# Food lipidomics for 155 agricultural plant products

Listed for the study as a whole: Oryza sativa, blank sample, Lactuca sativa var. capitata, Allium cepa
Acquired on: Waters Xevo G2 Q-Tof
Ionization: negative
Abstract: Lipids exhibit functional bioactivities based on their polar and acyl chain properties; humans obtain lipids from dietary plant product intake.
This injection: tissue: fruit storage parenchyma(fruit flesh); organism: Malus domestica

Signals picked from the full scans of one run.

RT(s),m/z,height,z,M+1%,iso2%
136,142.883,1.9e2,-,-,-
136,181.968,1.0e2,-,-,-
136,324.716,2.0e2,-,-,-
136,691.432,2.0e2,-,-,-
136,318.727,1.8e2,-,-,-
136,137.010,1.0e2,-,-,-
136,224.906,1.8e2,-,-,-
137,116.932,1.5e2,-,-,-
137,144.925,3.4e2,-,-,-
137,134.895,1.4e2,-,-,-
137,107.025,1.0e2,-,-,-
137,322.720,3.5e2,-,-,-
137,200.853,1.4e2,-,-,-
137,215.938,3.1e2,-,-,-
137,257.824,1.1e2,-,-,-
138,144.882,4.1e2,-,-,-
138,550.347,3.8e2,-,-,-
138,318.718,1.4e2,-,-,-
138,171.950,1.0e2,-,-,-
138,322.715,3.5e2,-,-,-
138,331.951,3.2e2,-,-,-
138,197.811,2.8e2,-,-,-
138,342.946,1.8e2,-,-,-
138,138.021,9.4e1,-,-,-
139,123.057,3.2e2,-,-,-
139,227.930,1.4e2,-,-,-
139,693.460,1.4e2,-,-,-
139,221.844,2.6e2,-,-,-
139,177.915,2.6e2,-,-,-
139,219.846,4.4e2,-,-,-
139,215.936,2.1e2,-,-,-
139,195.810,1.3e2,-,-,-
139,200.862,1.2e2,-,-,-
140,691.444,1.8e2,-,-,-
141,144.881,4.7e2,-,-,-
141,219.850,3.2e2,-,-,-
141,177.910,3.2e2,-,-,-
141,101.934,2.2e2,-,-,-
141,455.353,3.0e2,-,-,-
141,134.038,2.0e2,-,-,-
141,134.899,1.5e2,-,-,-
141,146.879,1.2e2,-,-,-
141,606.374,9.9e1,-,-,-
142,106.043,1.2e2,-,-,-
142,160.842,1.1e2,-,-,-
142,199.802,1.7e2,-,-,-
142,252.963,1.2e2,-,-,-
142,119.026,1.2e2,-,-,-
143,222.914,4.3e2,-,-,-
143,324.715,2.4e2,-,-,-
143,99.931,2.1e2,-,-,-
143,227.935,1.3e2,-,-,-
143,221.903,4.5e2,-,-,-
143,177.915,3.8e2,-,-,-
143,257.881,2.1e2,-,-,-
143,134.017,1.4e2,-,-,-
143,158.979,3.7e2,-,-,-
144,299.205,2.3e2,-,-,-
144,215.938,1.9e2,-,-,-
144,318.718,2.6e2,-,-,-
144,144.883,2.1e2,-,-,-
144,257.824,1.8e2,-,-,-
144,134.021,2.2e2,-,-,-
144,121.039,1.7e2,-,-,-
144,133.921,9.8e1,-,-,-
145,142.885,2.1e2,-,-,-
145,116.929,1.8e2,-,-,-
145,137.010,1.5e2,-,-,-
145,430.628,1.4e2,-,-,-
145,611.368,1.6e2,-,-,-
145,121.048,1.6e2,-,-,-
145,109.037,3.2e2,-,-,-
145,197.805,3.0e2,-,-,-
146,195.814,2.5e2,-,-,-
146,326.715,9.4e1,-,-,-
146,144.883,1.9e2,-,-,-
146,146.881,1.5e2,-,-,-
146,167.879,1.2e2,-,-,-
146,115.923,1.2e2,-,-,-
147,101.938,2.7e2,-,-,-
147,99.928,1.6e2,-,-,-
147,134.016,1.4e2,-,-,-
147,221.907,4.2e2,-,-,-
147,224.910,2.2e2,-,-,-
147,118.925,1.2e2,-,-,-
147,331.948,3.6e2,-,-,-
147,235.916,1.2e2,-,-,-
147,299.200,1.1e2,-,-,-
147,123.057,1.9e2,-,-,-
147,107.026,1.3e2,-,-,-
148,134.896,1.3e2,-,-,-
148,142.884,1.3e2,-,-,-
148,99.924,1.2e2,-,-,-
148,219.847,3.0e2,-,-,-
148,126.950,1.8e2,-,-,-
148,322.714,4.0e2,-,-,-
148,318.728,1.2e2,-,-,-
149,106.042,1.2e2,-,-,-
149,331.952,4.1e2,-,-,-
149,144.060,1.5e2,-,-,-
